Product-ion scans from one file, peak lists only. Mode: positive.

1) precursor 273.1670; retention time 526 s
273.168 (999), 258.899 (120), 202.913 (79), 245.069 (46), 230.906 (39), 84.959 (37), 241.076 (26), 217.074 (23), 220.882 (20), 237.057 (19), 227.057 (19), 201.081 (19), 263.077 (18), 199.066 (18), 218.870 (17), 240.890 (17), 203.060 (15), 183.070 (14), 259.024 (14), 155.105 (13), 259.900 (12), 220.925 (12), 219.874 (11), 185.049 (10)

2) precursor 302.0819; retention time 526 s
302.082 (999), 204.009 (457), 149.057 (62), 270.138 (52), 176.013 (16)

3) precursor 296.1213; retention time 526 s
296.120 (999), 253.079 (221), 210.037 (195), 221.108 (66), 281.912 (53), 227.062 (49), 279.093 (37), 251.864 (35), 225.885 (32), 195.874 (32), 213.884 (32), 70.065 (27), 269.873 (27), 177.863 (20), 201.864 (16), 180.887 (14), 263.897 (14), 207.875 (14), 84.959 (14), 209.887 (14), 74.034 (14), 247.121 (13), 181.081 (11), 219.875 (11), 74.025 (10), 208.882 (10), 197.894 (9)

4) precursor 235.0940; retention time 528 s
235.092 (999), 220.906 (488), 188.967 (367), 84.960 (357), 202.896 (248), 207.054 (247), 189.044 (240), 202.983 (191), 163.025 (182), 206.978 (177), 174.904 (167), 140.895 (166), 203.056 (164), 170.959 (159), 217.120 (155), 58.961 (154), 220.988 (153), 179.107 (140), 50.955 (118), 56.964 (115), 142.120 (109)

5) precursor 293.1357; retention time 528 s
293.139 (999), 197.081 (335), 163.073 (110), 233.114 (95), 275.124 (69), 248.900 (66), 84.959 (42), 169.057 (42), 279.915 (37), 261.113 (34), 153.052 (34), 266.908 (30), 179.068 (27), 197.044 (23), 151.044 (23), 276.122 (20), 174.900 (17), 230.890 (17), 262.987 (17), 187.073 (17), 152.032 (17), 253.906 (16)

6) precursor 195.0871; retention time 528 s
181.071 (999), 149.961 (803), 163.061 (582), 105.935 (501), 84.960 (379), 167.972 (283), 149.045 (201), 134.958 (185), 123.945 (165), 167.055 (141), 89.939 (131), 163.977 (123), 107.950 (88), 117.934 (84), 90.948 (83), 71.929 (79), 72.937 (77), 125.961 (59), 148.975 (59), 55.935 (55), 135.944 (54), 138.067 (50), 102.970 (46), 131.951 (42), 118.943 (41), 104.948 (40), 181.987 (34), 152.970 (31), 136.954 (30)

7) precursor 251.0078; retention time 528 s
223.013 (999), 241.023 (590), 224.992 (352), 206.981 (251), 251.008 (214), 205.008 (111), 243.002 (99), 84.959 (85), 188.971 (76), 236.992 (66), 218.979 (62), 193.083 (54), 222.939 (50), 98.984 (44), 194.998 (41), 176.990 (40), 56.965 (40), 173.010 (38), 191.068 (37), 237.035 (36), 236.947 (32), 221.006 (32)

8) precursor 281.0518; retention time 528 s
223.129 (999), 203.021 (695), 82.945 (670), 219.015 (663), 263.122 (594), 249.026 (593), 192.999 (572), 253.880 (566), 84.959 (558), 248.900 (513), 248.966 (433), 190.985 (418), 174.989 (406), 90.976 (375), 266.982 (363), 236.876 (319), 174.898 (315), 252.881 (303), 116.986 (297), 249.110 (282), 208.882 (273), 267.044 (266), 201.004 (257), 70.886 (250), 234.952 (244), 130.065 (241), 220.905 (208), 220.201 (201)

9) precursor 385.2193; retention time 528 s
385.223 (999), 158.831 (68), 313.208 (63), 161.163 (62), 315.838 (58), 93.063 (56), 242.929 (55), 167.098 (53), 71.940 (50)

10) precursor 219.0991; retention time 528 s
205.012 (999), 219.097 (246), 187.001 (228), 175.001 (164), 190.995 (161), 201.048 (107), 173.049 (105), 84.959 (68), 156.991 (68), 191.056 (68), 161.011 (53), 173.013 (48), 82.945 (36), 172.986 (35), 155.039 (35), 189.015 (32), 99.080 (31)

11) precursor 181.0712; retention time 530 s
84.960 (999), 181.070 (154), 116.986 (149), 163.062 (146), 149.046 (55), 102.970 (49), 134.997 (47), 102.947 (44), 149.023 (36)

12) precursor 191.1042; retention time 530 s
191.104 (999), 131.068 (495), 145.967 (285), 163.978 (183), 177.955 (148), 173.078 (127), 130.066 (122), 127.956 (107), 144.959 (85), 163.028 (68), 84.960 (68), 126.926 (65), 101.059 (58), 144.936 (52), 73.064 (49), 83.930 (48), 145.102 (38), 55.018 (37), 130.961 (33), 162.968 (32), 62.981 (32), 159.948 (31), 96.938 (29), 105.934 (27), 163.077 (27), 100.992 (26), 106.943 (26), 70.942 (24), 181.988 (24), 114.966 (24), 146.974 (23), 158.961 (22), 119.952 (22), 90.947 (21), 67.935 (19)

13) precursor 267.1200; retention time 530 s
240.965 (999), 238.987 (657), 222.950 (211), 84.958 (211), 242.940 (208), 248.966 (152), 88.951 (150), 207.050 (150), 235.033 (150), 252.925 (150), 178.890 (150), 253.054 (142), 90.976 (122), 253.918 (113), 224.929 (102), 209.077 (97), 196.900 (95), 258.970 (92)

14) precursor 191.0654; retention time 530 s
131.068 (999), 173.079 (306), 130.065 (225), 191.066 (168), 55.018 (55), 145.966 (54), 84.960 (40), 163.977 (39), 177.958 (34)

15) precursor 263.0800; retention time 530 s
249.064 (999), 84.960 (982), 203.059 (697), 231.054 (570), 185.048 (473), 221.070 (316), 175.064 (312), 56.965 (225), 174.900 (207), 248.902 (207), 157.054 (171), 192.911 (150), 167.038 (135), 102.970 (134), 239.080 (111), 220.907 (63), 230.890 (45), 193.075 (45), 248.966 (40), 208.885 (35), 210.921 (34), 120.982 (31)

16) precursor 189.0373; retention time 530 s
130.065 (999), 84.960 (253), 124.928 (97), 142.939 (96), 172.075 (88), 174.996 (37)

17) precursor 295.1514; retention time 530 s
295.153 (999), 123.042 (437), 181.083 (340), 90.977 (202), 248.902 (147), 236.878 (133), 137.057 (120), 208.881 (113), 250.893 (104), 158.964 (103), 84.960 (103), 268.905 (76), 190.873 (75), 237.111 (74), 174.901 (67), 266.912 (67), 281.917 (61), 263.063 (58), 121.065 (55), 226.895 (53), 195.878 (51), 192.909 (47), 254.890 (45), 213.888 (43), 280.920 (39), 218.868 (37), 269.878 (34), 195.100 (32), 215.753 (30), 122.069 (30), 225.886 (30), 180.890 (27), 249.902 (23), 138.067 (23), 262.894 (23), 249.058 (22)

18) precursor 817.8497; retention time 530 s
806.261 (999), 146.963 (853), 298.753 (835), 155.016 (770)

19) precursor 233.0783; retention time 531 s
233.076 (999), 201.047 (570), 219.024 (555), 173.048 (498), 205.011 (216), 84.960 (185), 189.017 (143), 191.057 (131), 155.038 (125), 187.000 (95), 175.001 (83), 99.080 (60), 171.006 (55), 156.990 (52), 100.990 (46), 158.927 (43), 201.005 (32), 183.032 (27), 205.055 (26), 56.965 (26), 205.072 (25), 127.006 (23), 115.005 (18)

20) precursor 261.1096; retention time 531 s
247.047 (999), 229.034 (249), 243.099 (175), 84.960 (163), 246.045 (76), 246.915 (57), 201.045 (54), 56.965 (46), 190.917 (42), 253.143 (39), 106.007 (34)

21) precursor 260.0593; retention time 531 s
246.044 (999), 228.033 (233), 213.960 (48), 203.939 (39), 185.927 (39), 231.970 (37), 168.926 (30)

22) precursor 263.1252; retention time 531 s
249.064 (999), 84.960 (972), 203.059 (703), 231.054 (657), 185.048 (515), 221.069 (312), 175.064 (311), 263.126 (272), 56.965 (236), 174.900 (197), 248.903 (181), 157.054 (157), 192.911 (144), 102.970 (143), 167.038 (138), 239.079 (116), 193.074 (48), 220.905 (48), 208.885 (39), 248.966 (38), 210.920 (32), 120.980 (31)

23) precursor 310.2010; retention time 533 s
85.028 (999), 310.204 (876), 251.128 (193), 121.102 (118), 81.070 (108), 292.175 (107), 157.051 (96), 126.092 (84), 93.070 (72), 149.098 (65), 211.096 (65), 127.094 (55), 144.103 (44), 264.873 (43), 131.086 (41), 60.081 (38), 79.054 (37), 281.911 (35), 261.046 (34), 167.088 (33), 208.881 (31), 264.048 (31)

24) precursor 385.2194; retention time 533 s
385.222 (999), 254.093 (39), 255.442 (26)

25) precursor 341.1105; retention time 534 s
323.100 (999), 341.108 (677), 279.110 (282)

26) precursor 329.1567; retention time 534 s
329.156 (999), 89.060 (337), 255.121 (164), 133.086 (155), 98.985 (140), 183.064 (78), 137.058 (75), 144.076 (68), 123.041 (67), 177.112 (59), 174.992 (43), 297.869 (40), 197.079 (40), 67.015 (37), 166.089 (36), 221.140 (35), 165.049 (29)

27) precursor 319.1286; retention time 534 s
255.112 (999), 283.108 (947), 302.102 (795), 301.118 (727), 256.096 (618), 241.096 (519), 227.123 (128), 89.059 (121), 284.090 (109), 240.088 (98), 218.868 (81), 228.101 (81), 220.883 (76), 212.100 (67), 202.874 (57), 84.960 (54), 210.091 (51), 274.104 (51), 133.086 (47), 73.029 (47), 226.073 (36), 242.079 (34), 213.101 (33), 214.085 (31), 162.053 (30)

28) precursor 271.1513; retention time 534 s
84.960 (999), 239.125 (634), 256.901 (489), 200.917 (375), 197.078 (330), 242.903 (266), 224.898 (219), 256.961 (218), 195.099 (214), 230.907 (205), 216.144 (201), 80.948 (191), 201.913 (180), 257.908 (173), 113.940 (170), 228.906 (141)

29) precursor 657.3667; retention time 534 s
657.367 (999), 73.035 (30), 73.046 (14)

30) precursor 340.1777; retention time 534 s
340.178 (999), 166.011 (32), 163.188 (14)

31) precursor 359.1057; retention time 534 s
359.104 (999), 285.081 (172), 314.084 (109), 272.072 (32), 257.086 (31), 298.088 (23), 313.103 (22), 315.121 (18), 233.038 (18), 139.045 (14), 228.081 (13), 127.168 (13), 270.864 (12), 313.197 (12), 270.097 (12), 239.096 (11), 104.851 (10)

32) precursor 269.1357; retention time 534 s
240.909 (999), 222.899 (881), 84.960 (864), 255.055 (857), 111.006 (613), 256.960 (537), 139.073 (505), 223.015 (498), 195.101 (430), 181.085 (429), 80.948 (396), 251.123 (367), 194.907 (322), 237.034 (308), 240.965 (296), 254.917 (291), 211.063 (280), 242.959 (274), 56.965 (252), 176.894 (246), 204.891 (246), 90.976 (218), 123.042 (210), 255.873 (206), 209.117 (205), 61.005 (192)

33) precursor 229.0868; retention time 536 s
229.083 (999), 165.089 (539), 133.102 (135), 215.129 (121), 151.112 (95), 215.064 (82), 84.960 (77), 179.109 (62), 211.089 (57), 204.939 (50), 182.939 (47), 109.101 (44), 152.928 (36)

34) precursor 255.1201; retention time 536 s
255.121 (999), 240.938 (295), 84.960 (182), 241.039 (88), 227.023 (81), 223.063 (80), 212.945 (71), 198.927 (65), 226.925 (55), 225.043 (49), 227.064 (45), 241.084 (44), 123.040 (31), 139.073 (29), 81.070 (29), 230.958 (28), 180.915 (26), 219.132 (25), 56.966 (24), 146.152 (23), 167.102 (22)

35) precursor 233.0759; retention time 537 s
233.075 (999), 201.047 (46), 173.048 (40), 219.023 (39), 215.065 (19), 205.010 (14), 155.038 (13), 84.960 (13), 189.016 (11), 191.058 (10), 187.002 (9), 175.001 (5)

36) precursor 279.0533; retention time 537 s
176.985 (999), 265.039 (965), 247.027 (699), 261.042 (633), 160.990 (480), 191.001 (378), 149.023 (365), 232.928 (345), 179.001 (339), 265.102 (301), 80.948 (210), 120.080 (205), 132.996 (194), 158.975 (150), 208.883 (142), 172.991 (135), 250.937 (132), 201.022 (131), 243.033 (130), 84.960 (127), 229.017 (126), 214.919 (116), 233.072 (103), 142.979 (93), 264.870 (82), 144.996 (79), 158.928 (78), 226.893 (77), 186.924 (63), 118.981 (58), 247.080 (56), 175.008 (56), 204.932 (55), 164.985 (54), 97.101 (48), 69.070 (43)

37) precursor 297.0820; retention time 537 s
265.056 (999), 283.070 (911), 281.050 (99), 251.088 (91), 227.039 (76), 130.981 (75), 247.042 (74), 233.027 (58), 209.029 (51), 267.001 (40), 251.036 (40), 269.038 (38), 135.081 (35)

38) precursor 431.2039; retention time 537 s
261.042 (999), 413.121 (258), 243.031 (251), 225.020 (79), 187.005 (65), 275.060 (46), 158.964 (37)

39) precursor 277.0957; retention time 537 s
245.071 (999), 174.990 (746), 263.034 (681), 227.060 (481), 158.995 (376), 189.006 (282), 245.028 (277), 177.006 (272), 131.000 (178), 209.049 (170), 156.979 (132), 263.095 (128), 199.026 (116), 170.996 (109), 140.984 (65), 153.022 (64), 171.033 (64), 262.931 (60), 173.010 (58), 217.080 (57), 143.000 (56), 259.092 (54), 231.092 (50), 208.884 (46), 162.990 (44), 227.021 (43), 116.985 (41), 213.073 (38), 191.024 (32), 249.098 (31), 235.170 (30)

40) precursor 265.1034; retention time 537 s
251.087 (999), 233.076 (332), 223.092 (149), 215.066 (132), 265.105 (76), 205.082 (52), 187.072 (37)
